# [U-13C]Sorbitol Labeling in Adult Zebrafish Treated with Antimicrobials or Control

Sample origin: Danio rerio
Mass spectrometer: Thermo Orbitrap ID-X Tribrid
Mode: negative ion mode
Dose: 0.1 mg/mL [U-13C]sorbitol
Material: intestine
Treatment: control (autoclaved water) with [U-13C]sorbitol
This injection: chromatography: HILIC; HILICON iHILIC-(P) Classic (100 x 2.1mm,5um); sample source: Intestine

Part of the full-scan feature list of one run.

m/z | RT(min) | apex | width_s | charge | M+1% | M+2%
481.299 | 1.22 | 2.2e4 | 6 | - | - | -
693.450 | 1.22 | 2.2e4 | 4 | - | - | -
679.551 | 1.22 | 1.4e4 | 3 | 1 | 45 | -
649.505 | 1.22 | 1.2e4 | 3 | 1 | 38 | -
695.465 | 1.22 | 1.2e4 | 4 | - | - | -
697.481 | 1.22 | 9.7e3 | 5 | - | - | -
731.502 | 1.22 | 8.5e3 | 4 | - | - | -
673.480 | 1.22 | 7.5e3 | 2 | 1 | 32 | -
634.541 | 1.22 | 7.3e3 | 2 | - | - | -
294.179 | 1.22 | 6.0e3 | 6 | - | - | -
323.169 | 1.22 | 6.0e3 | 2 | - | - | -
263.132 | 1.22 | 5.3e3 | 3 | - | - | -
647.489 | 1.22 | 4.3e3 | 2 | - | - | -
297.153 | 1.23 | 4.0e4 | 5 | - | - | -
249.149 | 1.23 | 1.8e4 | 3 | - | - | -
341.306 | 1.23 | 1.8e4 | 3 | - | - | -
418.300 | 1.23 | 9.7e3 | 3 | - | - | -
635.545 | 1.23 | 5.7e3 | 2 | - | - | -
365.342 | 1.24 | 2.5e4 | 6 | - | - | -
671.466 | 1.24 | 1.8e4 | 5 | - | - | -
266.151 | 1.24 | 1.2e4 | 3 | - | - | -
596.526 | 1.24 | 9.7e3 | 3 | - | - | -
240.070 | 1.24 | 7.7e3 | 3 | - | - | -
313.078 | 1.24 | 6.4e3 | 3 | - | - | -
434.237 | 1.25 | 1.3e5 | 5 | 1 | 26 | -
275.042 | 1.25 | 2.4e4 | 3 | - | - | -
291.054 | 1.25 | 2.0e4 | 3 | - | - | -
243.069 | 1.25 | 1.6e4 | 4 | - | - | -
274.039 | 1.25 | 1.3e4 | 5 | - | - | -
171.102 | 1.25 | 8.7e3 | 2 | - | - | -
357.280 | 1.25 | 1.3e5 | 4 | - | - | -
388.252 | 1.25 | 3.8e4 | 4 | - | - | -
311.295 | 1.25 | 3.1e4 | 5 | - | - | -
339.327 | 1.25 | 1.9e4 | 5 | - | - | -
299.259 | 1.25 | 1.8e4 | 6 | - | - | -
143.035 | 1.25 | 9.9e3 | 5 | - | - | -
337.311 | 1.26 | 9.0e4 | 4 | 1 | 24 | -
328.247 | 1.26 | 6.2e4 | 4 | - | - | -
360.221 | 1.26 | 5.7e4 | 3 | - | - | -
524.305 | 1.26 | 4.0e4 | 3 | - | - | -
409.236 | 1.26 | 3.6e4 | 4 | - | - | -
410.238 | 1.26 | 3.4e4 | 3 | - | - | -
295.122 | 1.26 | 2.9e4 | 4 | - | - | -
445.353 | 1.26 | 1.9e4 | 6 | - | - | -
378.175 | 1.26 | 1.9e4 | 3 | - | - | -
445.369 | 1.26 | 1.8e4 | 6 | - | - | -
285.270 | 1.26 | 1.7e4 | 7 | - | - | -
81.934 | 1.26 | 1.3e4 | 4 | - | - | -
82.313 | 1.26 | 1.2e4 | 4 | - | - | -
82.312 | 1.26 | 1.1e4 | 5 | - | - | -
284.239 | 1.26 | 1.0e4 | 3 | - | - | -
386.237 | 1.27 | 7.8e4 | 4 | 1 | 25 | -
321.243 | 1.27 | 7.1e4 | 5 | 1 | 25 | -
261.026 | 1.27 | 6.9e4 | 3 | 1 | 12 | -
315.233 | 1.27 | 6.8e4 | 5 | - | - | -
81.808 | 1.27 | 6.5e4 | 3 | - | - | -
423.221 | 1.27 | 4.9e4 | 4 | - | - | -
406.205 | 1.27 | 3.7e4 | 4 | - | - | -
478.263 | 1.27 | 3.4e4 | 4 | - | - | -
316.236 | 1.27 | 2.6e4 | 4 | - | - | -
497.294 | 1.27 | 2.5e4 | 5 | 1 | 37 | -
432.221 | 1.27 | 2.3e4 | 3 | - | - | -
437.268 | 1.27 | 2.0e4 | 5 | - | - | -
82.059 | 1.27 | 2.0e4 | 4 | - | - | -
375.223 | 1.27 | 1.9e4 | 3 | - | - | -
412.253 | 1.27 | 1.9e4 | 5 | - | - | -
471.369 | 1.27 | 1.5e4 | 5 | - | - | -
611.503 | 1.27 | 1.4e4 | 5 | - | - | -
78.456 | 1.27 | 1.3e4 | 4 | - | - | -
285.259 | 1.27 | 1.0e4 | 5 | - | - | -
417.025 | 1.27 | 1.0e4 | 4 | - | - | -
363.209 | 1.27 | 1.4e5 | 3 | 1 | 24 | 33
408.221 | 1.27 | 1.3e5 | 4 | 1 | 23 | -
362.237 | 1.27 | 1.0e5 | 3 | - | - | -
354.174 | 1.27 | 7.3e4 | 7 | - | - | -
344.190 | 1.27 | 7.1e4 | 3 | - | - | -
629.457 | 1.27 | 6.5e4 | 4 | 1 | 51 | -
358.206 | 1.27 | 5.9e4 | 4 | - | - | -
631.473 | 1.27 | 4.9e4 | 4 | 1 | 47 | -
295.264 | 1.27 | 4.9e4 | 4 | 1 | 20 | -
173.423 | 1.27 | 4.1e4 | 6 | - | - | -
463.307 | 1.27 | 3.8e4 | 4 | - | - | -
403.306 | 1.27 | 3.4e4 | 6 | - | - | -
390.229 | 1.27 | 3.2e4 | 5 | - | - | -
330.174 | 1.27 | 3.2e4 | 7 | - | - | -
191.180 | 1.27 | 2.6e4 | 3 | - | - | -
209.085 | 1.27 | 2.4e4 | 3 | - | - | -
605.458 | 1.27 | 2.1e4 | 3 | - | - | -
585.490 | 1.27 | 2.1e4 | 2 | - | - | -
361.236 | 1.27 | 2.0e4 | 2 | - | - | -
563.504 | 1.27 | 1.6e4 | 4 | - | - | -
317.249 | 1.27 | 1.5e4 | 5 | - | - | -
70.312 | 1.27 | 1.5e4 | 5 | - | - | -
251.095 | 1.27 | 1.4e4 | 2 | - | - | -
315.209 | 1.27 | 1.4e4 | 2 | - | - | -
75.304 | 1.27 | 1.4e4 | 5 | - | - | -
337.193 | 1.27 | 1.4e4 | 4 | - | - | -
75.734 | 1.27 | 1.3e4 | 3 | - | - | -
257.139 | 1.27 | 1.0e4 | 4 | - | - | -
112.999 | 1.27 | 9.7e3 | 5 | - | - | -
121.039 | 1.27 | 9.0e3 | 6 | - | - | -
289.217 | 1.27 | 7.1e3 | 3 | - | - | -
267.233 | 1.28 | 9.3e4 | 5 | - | - | -
607.473 | 1.28 | 8.6e4 | 4 | 1 | 48 | -
331.255 | 1.28 | 7.7e4 | 5 | - | - | -
81.809 | 1.28 | 7.0e4 | 4 | - | - | -
332.190 | 1.28 | 6.9e4 | 3 | - | - | -
435.275 | 1.28 | 6.5e4 | 6 | - | - | -
437.291 | 1.28 | 6.0e4 | 5 | 1 | 17 | -
609.489 | 1.28 | 5.9e4 | 4 | 1 | 46 | -
387.275 | 1.28 | 5.3e4 | 5 | 1 | 26 | -
380.190 | 1.28 | 5.2e4 | 4 | - | - | -
561.489 | 1.28 | 3.9e4 | 4 | - | - | -
358.283 | 1.28 | 3.8e4 | 5 | - | - | -
443.338 | 1.28 | 3.7e4 | 5 | 1 | 37 | -
450.232 | 1.28 | 3.3e4 | 10 | 1 | 31 | -
382.206 | 1.28 | 3.1e4 | 4 | - | - | -
356.190 | 1.28 | 2.8e4 | 5 | - | - | -
452.248 | 1.28 | 2.8e4 | 4 | - | - | -
339.254 | 1.28 | 2.7e4 | 2 | - | - | -
82.060 | 1.28 | 2.5e4 | 5 | - | - | -
633.489 | 1.28 | 2.4e4 | 3 | - | - | -
581.458 | 1.28 | 2.4e4 | 3 | - | - | -
346.206 | 1.28 | 2.3e4 | 3 | - | - | -
584.476 | 1.28 | 2.2e4 | 3 | - | - | -
257.227 | 1.28 | 2.1e4 | 3 | - | - | -
75.305 | 1.28 | 1.8e4 | 4 | - | - | -
367.213 | 1.28 | 1.6e4 | 3 | - | - | -
657.509 | 1.28 | 1.3e4 | 5 | - | - | -
75.808 | 1.28 | 8.7e3 | 5 | - | - | -
278.221 | 1.29 | 1.2e5 | 5 | - | - | -
499.310 | 1.29 | 9.9e4 | 6 | 1 | 33 | -
416.022 | 1.29 | 8.5e4 | 5 | - | - | -
559.473 | 1.29 | 5.4e4 | 3 | - | - | -
173.424 | 1.29 | 5.0e4 | 2 | - | - | -
69.809 | 1.29 | 4.6e4 | 4 | - | - | -
583.473 | 1.29 | 3.5e4 | 5 | - | - | -
375.275 | 1.29 | 3.0e4 | 5 | - | - | -
297.280 | 1.29 | 3.0e4 | 5 | - | - | -
315.254 | 1.29 | 2.9e4 | 5 | - | - | -
341.269 | 1.29 | 2.5e4 | 5 | - | - | -
70.313 | 1.29 | 2.4e4 | 4 | - | - | -
375.220 | 1.29 | 2.4e4 | 4 | - | - | -
271.227 | 1.29 | 2.2e4 | 4 | - | - | -
439.306 | 1.29 | 2.1e4 | 4 | - | - | -
401.291 | 1.29 | 2.1e4 | 3 | - | - | -
606.410 | 1.29 | 1.8e4 | 7 | - | - | -
537.488 | 1.29 | 1.5e4 | 4 | - | - | -
70.060 | 1.29 | 1.1e4 | 3 | - | - | -
75.809 | 1.29 | 1.1e4 | 4 | - | - | -
412.278 | 1.29 | 1.1e4 | 4 | - | - | -
609.509 | 1.29 | 9.5e3 | 4 | - | - | -
205.159 | 1.29 | 8.9e3 | 7 | - | - | -
75.452 | 1.29 | 1.9e4 | 5 | - | - | -
318.174 | 1.29 | 1.5e4 | 5 | - | - | -
384.185 | 1.30 | 5.4e4 | 7 | - | - | -
249.186 | 1.30 | 3.1e4 | 5 | - | - | -
69.808 | 1.30 | 2.3e4 | 6 | - | - | -
562.491 | 1.30 | 1.8e4 | 3 | - | - | -
355.178 | 1.30 | 1.6e4 | 6 | - | - | -
180.030 | 1.30 | 1.4e4 | 13 | - | - | -
441.322 | 1.30 | 1.3e4 | 6 | - | - | -
241.217 | 1.31 | 1.2e5 | 6 | 1 | 15 | -
251.201 | 1.31 | 1.0e5 | 5 | 1 | 16 | -
275.201 | 1.31 | 9.7e4 | 6 | 1 | 21 | -
195.139 | 1.31 | 6.4e4 | 4 | - | - | -
361.259 | 1.31 | 3.1e4 | 5 | 1 | 37 | -
605.406 | 1.31 | 2.9e4 | 7 | - | - | -
247.170 | 1.31 | 2.4e4 | 4 | - | - | -
436.278 | 1.31 | 2.3e4 | 5 | - | - | -
268.236 | 1.31 | 2.2e4 | 5 | - | - | -
317.212 | 1.31 | 1.9e4 | 6 | - | - | -
426.232 | 1.31 | 1.8e4 | 8 | - | - | -
343.227 | 1.31 | 1.6e4 | 5 | - | - | -
282.243 | 1.31 | 1.4e4 | 2 | - | - | -
385.259 | 1.31 | 1.3e4 | 2 | - | - | -
404.310 | 1.31 | 7.8e3 | 3 | - | - | -
533.224 | 1.31 | 7.7e3 | 4 | - | - | -
406.262 | 1.31 | 5.9e3 | 3 | - | - | -
411.276 | 1.31 | 2.8e4 | 4 | - | - | -
295.227 | 1.31 | 2.6e4 | 5 | - | - | -
392.301 | 1.31 | 1.6e4 | 5 | - | - | -
297.243 | 1.31 | 1.4e4 | 6 | - | - | -
285.207 | 1.31 | 1.3e4 | 5 | - | - | -
428.247 | 1.31 | 1.2e4 | 4 | - | - | -
367.213 | 1.31 | 1.2e4 | 3 | - | - | -
866.506 | 1.31 | 5.9e3 | 6 | - | - | -
279.224 | 1.32 | 5.1e4 | 5 | - | - | -
265.217 | 1.32 | 2.6e4 | 5 | 1 | 30 | -
385.188 | 1.32 | 1.4e4 | 5 | - | - | -
381.193 | 1.32 | 6.4e3 | 5 | - | - | -
255.241 | 1.33 | 3.0e4 | 3 | - | - | -
197.118 | 1.33 | 1.1e4 | 7 | - | - | -
101.024 | 1.33 | 9.0e3 | 3 | - | - | -
225.149 | 1.33 | 8.7e3 | 5 | - | - | -
388.307 | 1.33 | 6.1e3 | 4 | - | - | -
424.216 | 1.33 | 6.7e4 | 7 | 1 | 25 | -
454.227 | 1.33 | 2.6e4 | 5 | - | - | -
352.158 | 1.33 | 2.3e4 | 7 | - | - | -
402.232 | 1.33 | 1.2e4 | 5 | - | - | -
